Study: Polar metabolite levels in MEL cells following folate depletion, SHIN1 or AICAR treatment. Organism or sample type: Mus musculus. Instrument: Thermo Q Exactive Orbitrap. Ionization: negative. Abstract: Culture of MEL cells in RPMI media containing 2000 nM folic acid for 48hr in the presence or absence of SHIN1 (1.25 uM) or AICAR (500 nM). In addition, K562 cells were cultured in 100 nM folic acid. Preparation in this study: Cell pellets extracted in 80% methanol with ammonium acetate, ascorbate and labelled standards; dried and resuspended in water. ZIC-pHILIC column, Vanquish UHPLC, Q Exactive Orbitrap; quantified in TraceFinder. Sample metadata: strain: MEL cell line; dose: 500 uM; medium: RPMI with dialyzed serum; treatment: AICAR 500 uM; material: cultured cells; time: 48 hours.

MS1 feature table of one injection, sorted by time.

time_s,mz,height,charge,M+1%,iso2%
289,174.012,1.7e5,-,-,-
289,472.094,1.4e5,-,-,-
289,292.056,1.3e5,-,-,-
289,74.025,1.2e5,-,-,-
289,117.053,1.1e5,-,-,-
289,363.104,9.8e4,-,-,-
289,198.004,9.0e4,-,-,-
289,411.066,8.3e4,-,-,-
289,161.012,7.2e4,-,-,-
290,479.083,7.0e5,-,-,-
290,390.036,3.3e5,-,-,-
290,83.014,2.3e5,-,-,-
290,549.089,1.9e5,-,-,-
290,473.035,1.9e5,-,-,-
290,306.087,1.6e5,-,-,-
290,117.026,1.1e5,-,-,-
290,392.051,1.1e5,-,-,-
290,240.062,7.4e4,-,-,-
291,333.046,2.7e5,-,-,-
291,383.046,2.4e5,-,-,-
291,119.035,1.9e5,-,-,-
291,301.067,1.4e5,-,-,-
291,163.051,1.1e5,-,-,-
291,198.965,1.1e5,-,-,-
291,116.983,9.4e4,-,-,-
293,191.039,1.6e5,-,-,-
293,181.062,8.9e4,-,-,-
293,433.042,7.9e4,-,-,-
294,276.072,1.4e5,-,-,-
294,227.067,7.2e4,-,-,-
296,325.004,2.7e5,-,-,-
296,365.053,2.5e5,-,-,-
296,135.971,2.3e5,-,-,-
296,127.999,2.0e5,-,-,-
296,156.075,1.8e5,-,-,-
296,392.036,1.7e5,-,-,-
296,172.001,1.4e5,-,-,-
296,267.061,1.0e5,-,-,-
296,448.053,9.1e4,-,-,-
296,158.009,8.8e4,-,-,-
296,139.999,7.8e4,-,-,-
296,98.001,7.0e4,-,-,-
296,115.076,6.9e4,-,-,-
297,114.019,7.5e5,-,-,-
297,182.990,7.2e5,-,-,-
297,173.095,6.6e5,-,-,-
297,307.112,6.6e5,1,18,-
297,392.063,5.2e5,-,-,-
297,172.958,5.0e5,-,-,-
297,212.020,4.9e5,-,-,-
297,393.048,4.8e5,1,20,-
297,477.069,4.5e5,1,14,-
297,172.025,3.6e5,-,-,-
297,228.126,2.9e5,-,-,-
297,303.016,2.6e5,-,-,-
297,175.041,1.8e5,-,-,-
297,391.067,1.7e5,-,-,-
297,147.045,1.6e5,-,-,-
297,422.046,1.3e5,-,-,-
297,409.043,1.3e5,-,-,-
297,139.051,1.2e5,-,-,-
297,476.071,1.1e5,-,-,-
297,535.074,1.1e5,-,-,-
297,523.073,9.9e4,-,-,-
297,139.015,9.8e4,-,-,-
297,507.079,9.5e4,-,-,-
297,379.032,9.3e4,-,-,-
297,461.074,8.4e4,-,-,-
297,70.030,7.3e4,-,-,-
297,238.127,7.0e4,-,-,-
297,258.025,6.9e4,-,-,-
299,253.019,2.7e5,-,-,-
299,247.026,1.8e5,-,-,-
299,546.090,1.7e5,-,-,-
299,411.067,1.3e5,-,-,-
299,420.059,8.8e4,-,-,-
299,85.999,8.5e4,-,-,-
299,332.042,7.9e4,-,-,-
299,373.022,7.3e4,-,-,-
299,181.014,7.1e4,-,-,-
299,382.062,6.9e4,-,-,-
300,376.069,1.3e5,-,-,-
300,490.101,9.3e4,-,-,-
300,368.055,8.0e4,-,-,-
300,377.072,7.7e4,-,-,-
300,219.034,7.3e4,-,-,-
301,563.137,7.2e4,-,-,-
303,395.046,2.8e5,-,-,-
303,252.022,7.5e4,-,-,-
303,294.179,7.3e4,-,-,-
304,76.970,3.9e5,-,-,-
304,260.040,2.4e5,-,-,-
304,527.088,7.5e4,-,-,-
304,240.012,7.2e4,-,-,-
306,401.057,2.7e5,-,-,-
306,273.072,2.6e5,-,-,-
306,263.088,2.0e5,-,-,-
306,252.110,1.6e5,-,-,-
306,454.083,1.3e5,-,-,-
306,183.077,8.5e4,-,-,-
306,341.099,7.6e4,-,-,-
306,412.073,7.5e4,-,-,-
307,214.035,4.1e5,-,-,-
307,311.088,2.6e5,-,-,-
307,257.041,1.3e5,-,-,-
307,84.951,8.4e4,-,-,-
307,154.087,8.0e4,-,-,-
307,267.120,7.5e4,-,-,-
309,229.046,4.1e5,-,-,-
309,259.009,1.0e5,-,-,-
309,103.040,8.0e4,-,-,-
310,130.051,6.2e5,-,-,-
310,98.025,5.9e5,-,-,-
310,100.985,5.7e5,-,-,-
310,367.052,5.5e5,-,-,-
310,349.058,5.5e5,-,-,-
310,429.078,1.8e5,1,40,-
310,348.062,1.3e5,-,-,-
310,140.046,1.1e5,-,-,-
310,379.088,1.1e5,-,-,-
310,229.035,1.1e5,-,-,-
310,291.035,1.0e5,-,-,-
312,131.046,1.6e5,-,-,-
312,377.088,1.6e5,-,-,-
312,405.095,1.6e5,-,-,-
312,268.046,8.0e4,-,-,-
313,239.067,3.9e5,-,-,-
313,123.020,3.1e5,-,-,-
313,82.954,2.2e5,-,-,-
313,249.025,2.2e5,-,-,-
313,88.040,1.8e5,-,-,-
313,283.057,1.6e5,-,-,-
313,341.079,1.2e5,-,-,-
313,116.928,1.1e5,-,-,-
313,362.072,9.2e4,-,-,-
314,378.085,6.6e5,-,-,-
314,151.051,4.9e5,-,-,-
314,258.061,2.2e5,-,-,-
314,305.051,1.9e5,-,-,-
314,91.040,1.6e5,-,-,-
314,84.045,1.5e5,-,-,-
314,169.098,1.3e5,-,-,-
314,233.047,1.2e5,-,-,-
314,195.041,1.0e5,-,-,-
314,149.035,8.1e4,-,-,-
314,113.035,8.1e4,-,-,-
316,260.046,7.8e5,-,-,-
316,463.089,6.1e5,1,15,-
316,286.068,6.0e5,1,11,-
316,136.028,4.4e5,-,-,-
316,170.046,4.1e5,-,-,-
316,230.067,2.9e5,-,-,-
316,307.047,2.9e5,-,-,-
316,185.056,2.1e5,-,-,-
316,277.037,1.8e5,-,-,-
316,462.093,1.4e5,-,-,-
316,263.057,1.4e5,-,-,-
316,277.073,1.4e5,-,-,-
316,279.052,1.3e5,-,-,-
316,447.094,9.7e4,-,-,-
316,421.079,8.9e4,-,-,-
316,248.077,8.6e4,-,-,-
316,470.114,7.8e4,-,-,-
316,458.074,7.7e4,-,-,-
316,274.074,7.5e4,-,-,-
317,257.030,1.4e5,-,-,-
317,315.083,9.6e4,-,-,-
319,157.013,5.8e5,-,-,-
319,294.993,2.1e5,-,-,-
319,290.051,1.9e5,-,-,-
319,125.024,8.1e4,-,-,-
320,322.078,3.5e5,-,-,-
320,230.030,2.2e5,-,-,-
320,213.040,1.2e5,-,-,-
320,290.068,7.0e4,-,-,-
322,110.024,4.5e5,-,-,-
322,200.056,3.0e5,-,-,-
322,406.080,2.2e5,1,22,-
322,346.058,1.9e5,-,-,-
322,272.041,1.6e5,-,-,-
322,140.035,1.5e5,-,-,-
322,491.084,1.0e5,-,-,-
322,201.051,9.9e4,-,-,-
322,124.040,8.5e4,-,-,-
323,245.077,4.8e5,1,11,-
323,288.053,3.9e5,-,-,-
323,212.056,1.2e5,-,-,-
323,264.072,9.4e4,-,-,-
323,113.996,8.9e4,-,-,-
324,288.041,4.2e5,-,-,-
324,153.067,2.7e5,-,-,-
324,246.061,2.2e5,-,-,-
324,236.077,9.2e4,-,-,-
324,363.056,7.9e4,-,-,-
326,251.003,2.0e5,-,-,-
326,175.048,8.0e4,-,-,-
326,188.056,7.0e4,-,-,-
327,293.051,4.8e5,1,13,-
327,347.042,4.5e5,-,-,-
327,303.053,4.4e5,-,-,-
